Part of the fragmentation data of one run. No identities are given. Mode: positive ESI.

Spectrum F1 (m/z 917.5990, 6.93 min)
strong (>30%): 480.3063 482.3577
medium (5-30%): 339.2875 340.2883 438.2970 439.2987 462.2953 481.3093 483.3631
weak (<5%): 104.1085 216.0623 341.3010 389.2991 419.2541 463.3001 484.3634 545.3407 655.5592

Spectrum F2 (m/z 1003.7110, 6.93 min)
strong (>30%): 482.3566 522.3527
medium (5-30%): 104.1067 184.0702 483.3618 523.3576 524.3610 544.3334 1003.7131
weak (<5%): 480.3104 480.3403 484.3636 496.3763 504.3414 505.3309 522.4326 530.3277 545.3334

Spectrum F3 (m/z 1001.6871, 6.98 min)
strong (>30%): 480.3394 522.3528 523.3610
medium (5-30%): 104.1075 184.0709 243.1325 339.2817 481.3493 502.3266 504.3332 505.3341 515.2513 544.3467 642.3361 727.5663 764.3505 831.0986 1001.6954

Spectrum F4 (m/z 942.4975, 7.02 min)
strong (>30%): 204.0833 292.1021 366.1368 367.1355 657.2302
medium (5-30%): 186.0695 274.0901 520.5076 521.5067 522.3521 528.1820 538.5236 602.5952 658.2389 690.2570 700.5790 731.2568 844.6068

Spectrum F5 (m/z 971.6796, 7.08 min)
strong (>30%): 508.3749
medium (5-30%): 104.1051 464.3129 506.3221 509.3784 510.3782
weak (<5%): 184.0715 185.0776 264.2673 365.3072 366.3034 446.3110 465.3165 488.3098 508.2697 511.3650 530.3558 728.5707

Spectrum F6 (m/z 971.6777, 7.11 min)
strong (>30%): 464.3121 508.3734
medium (5-30%): 104.1057 168.0636 187.1401 204.0821 244.1273 365.3098 366.1438 366.3033 465.3117 506.3212 506.3604 507.3625 509.3719 510.3702 528.3543 629.5978

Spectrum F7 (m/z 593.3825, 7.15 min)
strong (>30%): 211.2017 228.1344 260.1955 268.2260 319.1511 382.2700 450.3342 462.2983 467.3555 544.3376 546.3222
medium (5-30%): 87.0541 200.1375 285.1531 358.2785 383.2667 528.2780 545.3392

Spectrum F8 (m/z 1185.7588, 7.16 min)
strong (>30%): 1185.7576
medium (5-30%): 123.0817 184.0715 412.3808 464.3259 601.5320 726.5996 727.5637 732.5470 786.6168 1041.4934
weak (<5%): 508.3991 605.5788 729.5695 730.5875 733.5496 813.6080 1123.5076

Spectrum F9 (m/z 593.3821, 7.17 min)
strong (>30%): 260.1982 268.2272 319.1425 383.2774 495.3538 544.3395 545.3435 577.1332
medium (5-30%): 120.0867 147.1121 240.1257 358.2739 382.2657 416.2823 459.7720 467.3504 496.3586 578.1438

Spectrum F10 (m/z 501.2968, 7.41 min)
strong (>30%): 461.2638
medium (5-30%): 341.3036 361.2710 443.2518
weak (<5%): 84.0801 93.0119 124.0444 176.9865 195.0086 269.2197 362.2806 363.2892 364.9699 381.2961 439.2944 477.2373 486.2978 495.2319

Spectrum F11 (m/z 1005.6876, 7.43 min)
strong (>30%): 524.3698 525.3721
medium (5-30%): 184.0724 341.3015 482.3204 526.3763
weak (<5%): 104.1074 283.1226 343.2051 366.1371 464.3177 483.3298 506.3615 525.4545 526.2949 546.3538 732.5649

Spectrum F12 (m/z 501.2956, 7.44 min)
strong (>30%): 461.2627
medium (5-30%): 165.0917 175.1475 177.1104 185.1137 330.2758 341.2968 361.2710 362.2714 363.2819 443.2479 443.7881 462.2690
weak (<5%): 91.0549 97.1005 155.1048 221.1341 359.2009

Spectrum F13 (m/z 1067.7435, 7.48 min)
strong (>30%): 1067.7386
medium (5-30%): 204.0808 206.1039 233.1603 366.1438 475.1189 520.5009 524.3734 546.3680 758.5787 780.5483 796.6161 835.5938 843.1150 892.5325 906.8187 948.7035 1066.0970

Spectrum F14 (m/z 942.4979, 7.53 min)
strong (>30%): 204.0864 292.1022 366.1387 520.5103 521.5063 657.2342
medium (5-30%): 167.0358 274.0912 367.1444 368.1380 454.1585 569.2343 602.5786 658.2379 659.2491 731.2841 844.6068 862.6255

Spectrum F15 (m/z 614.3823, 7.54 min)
strong (>30%): 138.0539 144.0671 168.0642 204.0853 264.2674 502.4909 520.5081
medium (5-30%): 183.0588 186.0783 265.2769 282.2754 282.3004 313.2680 366.1362 444.4050 503.4940 504.4985 521.5085

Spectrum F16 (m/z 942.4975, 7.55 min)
strong (>30%): 292.1048 366.1404 520.5125 657.2347
medium (5-30%): 168.0743 204.0857 206.0963 274.0902 367.1410 400.3397 454.1526 528.1812 538.5266 569.2137 658.2392 690.2435 844.6206 846.6219

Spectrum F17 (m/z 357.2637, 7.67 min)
strong (>30%): 123.1149 255.2282 312.2867
medium (5-30%): 95.0904 111.0636 120.0567 124.1166 137.0551 146.0729 191.0451 207.0985 256.2374 264.1832 284.2018 313.2936 322.1570 339.2469 355.1779

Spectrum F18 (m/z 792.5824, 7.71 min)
strong (>30%): 184.0729 605.5483
medium (5-30%): 185.0770 606.5508
weak (<5%): 123.1143 124.9999 186.0816 265.2514 339.2927 352.2863 603.5327 604.5286 607.5568 651.5347 788.6130 789.6213 790.6301 792.5836

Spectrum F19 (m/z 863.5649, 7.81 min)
strong (>30%): 184.0735 603.5322 604.5358
medium (5-30%): 263.2357 264.2673 341.3048 520.5120 601.5148 602.5235 605.5522
weak (<5%): 97.1013 265.2620 335.0921 502.4877 606.5424 672.0454 783.7267 785.6131

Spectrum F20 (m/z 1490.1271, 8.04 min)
strong (>30%): 758.5650 759.5746 760.5725 786.5916
medium (5-30%): 184.0721 366.1481 705.5730 732.5455 734.5820 761.5781 762.6066 766.5633 784.5799 785.5882 787.5972 788.6080 792.5832 1490.1305

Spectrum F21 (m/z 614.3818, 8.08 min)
strong (>30%): 138.0539 168.0638 204.0850 264.2674 520.5042
medium (5-30%): 126.0572 139.0580 186.0736 205.0901 252.2667 265.2677 282.2794 366.1365 490.4897 502.4916 503.5014 504.5123 521.5064

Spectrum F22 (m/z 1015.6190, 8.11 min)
strong (>30%): 215.1376
medium (5-30%): 314.7000 381.1543 545.3720 742.4484 754.5471 757.5464 761.6075 781.5291 785.5923 808.5891 872.5077 892.7910 899.5468 900.0335 900.5596 945.5905 996.7955

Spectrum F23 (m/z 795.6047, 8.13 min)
strong (>30%): 184.0728
medium (5-30%): 366.1389 607.5491 792.5883 793.5929 795.6097
weak (<5%): 168.0627 185.0754 186.0763 204.0877 205.0932 264.2672 361.2697 367.1399 520.5010 521.5083 606.5532 655.5645

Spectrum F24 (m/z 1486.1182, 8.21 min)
strong (>30%): 758.5670 759.5650 784.5898
medium (5-30%): 184.0763 732.5602 734.5652 754.5682 760.5745 761.5723 762.5834 780.5436 785.5853 786.5934 787.5973 788.6110 825.6500
weak (<5%): 185.0729 789.6023

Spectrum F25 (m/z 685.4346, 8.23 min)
strong (>30%): 184.0727 685.4355
weak (<5%): 86.0970 99.0795 125.0034 155.1207 168.0824 185.0762 204.0846 215.1401 264.2706 273.1483 328.3005 423.2022 497.2605 520.5057 534.3487 665.4457

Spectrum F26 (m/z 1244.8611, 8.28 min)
strong (>30%): 758.5677 759.5684
medium (5-30%): 184.0726 760.5811 784.5940
weak (<5%): 185.0763 366.1338 603.5315 613.5531 731.4229 742.4073 754.5459 754.6003 761.5802 780.5473 785.5877 806.5593 808.5892

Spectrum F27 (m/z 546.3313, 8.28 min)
strong (>30%): 319.1089 375.1694
medium (5-30%): 184.0701 263.0449 320.1180 376.1747 393.1810 431.2341 432.2394 487.2969
weak (<5%): 120.0869 150.0558 169.0729 177.1653 370.2932 377.1747 422.1563 449.2654

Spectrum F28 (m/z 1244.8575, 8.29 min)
strong (>30%): 758.5667 759.5732
medium (5-30%): 184.0742 754.5358 760.5767
weak (<5%): 274.0945 366.1352 756.4462 756.5486 761.5941 780.5396 780.5818 784.5871 786.5913 806.5539 807.6219 808.5920 810.5904

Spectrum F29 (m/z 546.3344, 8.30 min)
strong (>30%): 319.1085 375.1718
medium (5-30%): 184.0717 263.0444 376.1740 377.1726 431.2320 432.2275 488.2932
weak (<5%): 84.0855 147.1150 221.1078 233.1569 295.1512 393.1994 394.1873 427.2349 530.3526

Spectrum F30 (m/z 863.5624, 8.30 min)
strong (>30%): 184.0733 603.5333
medium (5-30%): 138.0566 264.2635 319.2608 339.2895 520.5195 601.5240 604.5400 605.5474 606.5563
weak (<5%): 263.2291 331.2563 428.3808 602.5177 606.7836 757.4924 860.6050

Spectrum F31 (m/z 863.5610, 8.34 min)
strong (>30%): 184.0727 603.5366 604.5399
medium (5-30%): 247.2411 264.2649 601.5181 602.5206 605.5483 606.5450
weak (<5%): 149.1237 263.2402 265.2802 282.2828 520.5221 521.5115 817.1708 840.5755 861.6066

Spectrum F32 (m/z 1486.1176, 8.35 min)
strong (>30%): 758.5637 759.5735 784.5900
medium (5-30%): 184.0743 625.5123 732.5468 733.5477 734.5640 760.5751 761.5858 780.5417 785.5937 786.5943 787.6004 788.6024 1486.1302
weak (<5%): 782.5539 824.6233

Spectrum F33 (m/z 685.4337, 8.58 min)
strong (>30%): 685.4350
medium (5-30%): 184.0726
weak (<5%): 97.0757 118.0951 253.1086 361.2635 363.2740 397.1790 495.2639 496.2621 497.2772 552.3375 553.3297 608.3860 609.3970 664.4716 665.4584 666.4600

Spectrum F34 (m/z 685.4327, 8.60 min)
strong (>30%): 184.0721 685.4354
weak (<5%): 123.0781 137.0997 184.0375 184.1695 211.1054 327.2483 403.3123 457.2002 478.3262 496.2748 497.2753 498.2719 552.3310 609.4048 610.4197 665.4559

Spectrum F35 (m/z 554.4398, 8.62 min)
strong (>30%): 283.2613 340.3206
medium (5-30%): 102.0901 284.2640 300.2872 341.3274 366.3329 554.4376
weak (<5%): 119.0889 123.0423 123.1189 161.1253 166.1635 184.1714 367.3354 404.3250 419.1780 422.3983

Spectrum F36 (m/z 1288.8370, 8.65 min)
strong (>30%): 758.5680
medium (5-30%): 107.0848 184.0731 231.1184 744.5850 754.5399 759.5773 759.6462 760.5721 761.5736 762.5836 773.6211 780.5435 784.5968 796.6310 806.5693 807.5592 1257.3358

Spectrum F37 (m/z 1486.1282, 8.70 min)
strong (>30%): 758.5658 759.5755 784.5867 785.5869
medium (5-30%): 184.0708 461.1117 732.5682 734.5665 754.5810 760.5800 780.5446 782.5577 786.5895 787.5999 788.6216 824.6461 849.6446
weak (<5%): 755.5648

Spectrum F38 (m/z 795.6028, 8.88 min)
strong (>30%): 184.0728
medium (5-30%): 185.0753 792.5853 793.5889 795.6050
weak (<5%): 606.5535 607.5554 653.5566 655.5682 791.6167

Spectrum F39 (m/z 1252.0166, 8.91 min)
strong (>30%): 784.5853 785.5890
medium (5-30%): 184.0726 758.5577 767.5766 781.5573 786.5980 787.6083 788.6119 789.6195
weak (<5%): 589.4321 759.5656 780.5498 780.5809 782.5711 796.6041 806.5898 807.5842

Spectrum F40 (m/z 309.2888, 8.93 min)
strong (>30%): 309.2898
medium (5-30%): 97.0405 98.0507 111.0553
weak (<5%): 93.0708 101.0238 124.0397 127.0840 149.0242 149.1301 172.0835 195.1878

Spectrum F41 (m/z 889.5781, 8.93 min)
strong (>30%): 184.0710 629.5477
medium (5-30%): 123.0366 151.1503 165.1270 205.1143 341.3016 342.3018 463.3805 549.4327 627.5378 628.5351 630.5563 631.4888 631.5594 758.5610 886.5359 887.6338

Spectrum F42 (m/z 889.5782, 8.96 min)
strong (>30%): 184.0723 627.5302 629.5446
medium (5-30%): 85.0627 121.1017 171.1140 227.1326 263.0280 283.0181 327.2343 341.3033 345.2807 381.1882 628.5378 630.5573 631.5704 775.6447 889.5762

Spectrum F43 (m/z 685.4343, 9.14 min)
strong (>30%): 685.4363
medium (5-30%): 184.0716
weak (<5%): 167.0662 177.0836 197.0961 225.1456 229.1551 253.1396 269.1407 303.1584 312.1392 339.1450 342.1835 355.2291 366.2531 423.2347 571.3646 609.4047

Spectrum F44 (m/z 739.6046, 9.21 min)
strong (>30%): 184.0729 381.2970
medium (5-30%): 146.9802 185.0759 361.2749 382.2990 599.5120 681.4819 682.4872
weak (<5%): 95.0904 279.2677 313.2752 339.2857 535.5060 600.5034 601.5165 683.4869 736.5745

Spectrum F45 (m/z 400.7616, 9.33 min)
strong (>30%): 184.0728 256.0060
medium (5-30%): 83.0842 137.0568 137.1309 184.0024 187.1099 222.0394 237.9948 254.0868 277.0096 294.1517 343.1602 370.2484 378.2505 380.2523 388.7559 398.8288

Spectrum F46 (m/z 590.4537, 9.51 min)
strong (>30%): 104.1068 124.9969 181.0266 184.0736 590.4468
medium (5-30%): 86.0954 105.1085 166.0670 173.0792 185.0772 192.1135 229.1375 240.0984 247.1288 322.1897 385.0764 397.2483 588.5555

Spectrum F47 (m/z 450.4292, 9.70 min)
strong (>30%): 311.2928 368.3487
medium (5-30%): 95.0880 102.0899 103.0920 128.1053 149.0974 160.0119 165.0886 184.0698 222.1599 249.1075 265.2733 275.1303 312.2957 369.3531 369.4015 370.3538

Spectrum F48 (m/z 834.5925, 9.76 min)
strong (>30%): 184.0719 236.2361 264.2675 492.4755 493.4782
medium (5-30%): 254.2473 265.2697 282.2773 462.4665 474.4645 475.4666 649.5155 773.5089 816.5817 817.5884 832.5771
weak (<5%): 252.2662 494.4795

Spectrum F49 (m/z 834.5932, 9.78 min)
strong (>30%): 184.0728 236.2368 264.2681 492.4755 493.4786
medium (5-30%): 237.2397 254.2462 265.2718 282.2770 462.4672 474.4651 475.4733 494.4860 816.5827 817.5895 832.5847
weak (<5%): 146.9816 476.4763

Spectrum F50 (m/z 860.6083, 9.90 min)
strong (>30%): 184.0729 262.2521 518.4918 519.4944
medium (5-30%): 185.0747 250.2498 263.2554 280.2627 488.4789 500.4803 501.4836 520.5000 842.5968 843.5991
weak (<5%): 489.4821 502.4900 844.6078 858.5984

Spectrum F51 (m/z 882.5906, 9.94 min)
strong (>30%): 184.0726
medium (5-30%): 185.0749 878.6876 879.7077 880.6957 882.5943
weak (<5%): 86.0972 104.1061 146.9827 184.1177 186.0767 294.0383 319.3010 401.1982 521.1674 699.8139 821.5098 821.6481

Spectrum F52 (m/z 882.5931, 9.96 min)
strong (>30%): 184.0727
medium (5-30%): 185.0739 878.6915 879.7090 880.7158 882.5955
weak (<5%): 104.1060 146.9872 186.0754 283.0241 509.3516 632.8462 697.5218 768.5920 769.5745 816.6357 821.5092 825.5846

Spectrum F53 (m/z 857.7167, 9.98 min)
strong (>30%): 184.0732 518.4923
medium (5-30%): 185.0762 262.2523 264.2697 500.4816 519.4935 842.5969 854.6938
weak (<5%): 186.0750 245.2254 488.4806 501.4807 843.6008 853.6895 855.5812 855.6994 857.7193

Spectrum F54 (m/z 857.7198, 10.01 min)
strong (>30%): 184.0729 518.4934
medium (5-30%): 185.0773 262.2538 264.2694 500.4830 519.4999 842.6015 854.6872
weak (<5%): 186.0743 263.2597 489.4797 671.4979 673.5182 843.6193 853.6880 855.7068 857.7167

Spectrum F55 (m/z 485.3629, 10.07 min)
strong (>30%): 319.1439 326.2863 375.2058 485.3617
medium (5-30%): 115.0744 140.1111 177.0902 216.0596 263.0858 264.0807 268.3008 269.2969 320.1535 327.2904 376.2143 380.3517 382.3745 431.2686

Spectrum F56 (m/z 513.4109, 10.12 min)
strong (>30%): 513.4126
medium (5-30%): 109.1003 147.0743 184.0608 189.0977 251.1263 352.2959
weak (<5%): 95.0865 123.0787 141.0540 165.0916 184.0776 205.0824 256.2597 313.1597 367.1435 493.3395 495.4221

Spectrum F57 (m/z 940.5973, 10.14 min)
strong (>30%): 940.5955
medium (5-30%): 184.0727 472.2372 529.3039 751.4324 770.5845 937.5847 938.5790
weak (<5%): 219.1662 293.1352 396.0988 417.1821 638.3042 725.5566 733.4050 788.4870 797.6347 924.6625

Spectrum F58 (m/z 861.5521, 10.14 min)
strong (>30%): 184.0733
medium (5-30%): 185.0743 263.2566 264.2665 415.1753 416.1690 471.2368 472.2462 500.4911 518.4914 519.4897 527.2957 528.3037 581.2348 675.5490 731.4172 858.5925 859.6006

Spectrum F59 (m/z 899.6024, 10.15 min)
strong (>30%): 184.0712
medium (5-30%): 146.9820 219.1737 305.9877 478.3177 830.5622 839.5921 840.5888 841.6103 896.6643 897.6363 899.6115
weak (<5%): 111.1191 137.0578 239.1334 293.1306 695.6091 715.5853

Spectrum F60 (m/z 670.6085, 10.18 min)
strong (>30%): 236.2370 264.2687 670.6071
medium (5-30%): 123.0401 140.1383 168.0683 202.1226 229.0682 237.1077 252.2654 254.2452 265.2694 282.2784 390.3048 462.4573 492.4787 493.4950 541.4247

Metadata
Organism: Homo sapiens
Mass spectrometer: maXis
Material: sputum
Method: Bruker maXis Impact II, C18 reversed-phase LC-MS/MS
Clinical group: cystic fibrosis
Extract: ethyl acetate and methanol
Study: Longitudinal CF Sputum Samples
